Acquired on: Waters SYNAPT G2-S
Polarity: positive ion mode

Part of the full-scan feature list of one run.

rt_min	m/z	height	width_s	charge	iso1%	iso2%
4.92	299.061	1.7e2	13	-	-	-
4.92	191.084	1.6e2	7	-	-	-
4.92	212.966	1.5e2	9	-	-	-
4.92	139.962	1.3e2	6	-	-	-
4.92	275.887	1.1e2	8	-	-	-
4.92	193.128	1.1e2	7	-	-	-
4.94	256.896	1.5e2	15	-	-	-
4.94	114.948	1.3e2	20	-	-	-
4.94	299.291	1.3e2	13	-	-	-
4.94	177.912	1.2e2	36	-	-	-
4.94	212.939	1.1e2	8	-	-	-
4.94	218.936	1.1e2	18	-	-	-
4.94	166.945	8.6e1	25	-	-	-
4.95	200.979	2.6e2	29	-	-	-
4.95	272.882	1.8e2	12	-	-	-
4.95	209.928	1.7e2	5	-	-	-
4.95	266.131	1.2e2	14	-	-	-
4.95	391.284	1.0e2	10	-	-	-
4.95	184.939	9.8e1	13	-	-	-
4.95	258.149	8.8e1	22	-	-	-
4.95	185.895	8.6e1	10	-	-	-
4.97	179.125	1.2e2	51	-	-	-
4.97	248.954	1.1e2	9	-	-	-
4.97	232.957	1.1e2	13	-	-	-
4.97	178.948	1.0e2	6	-	-	-
4.97	238.944	1.0e2	25	-	-	-
4.97	245.078	9.7e1	8	-	-	-
4.97	224.929	9.6e1	16	-	-	-
4.99	220.905	1.2e2	62	-	-	-
4.99	224.964	9.4e1	12	-	-	-
5.00	189.987	1.6e2	19	-	-	-
5.00	190.984	1.6e2	5	-	-	-
5.00	167.019	1.5e2	17	-	-	-
5.00	192.925	1.2e2	10	-	-	-
5.00	157.083	1.0e2	24	-	-	-
5.00	178.921	9.1e1	26	-	-	-
5.00	271.890	8.6e1	11	-	-	-
5.03	194.924	1.9e2	20	-	-	-
5.03	274.880	1.8e2	63	-	-	-
5.03	141.936	1.8e2	6	-	-	-
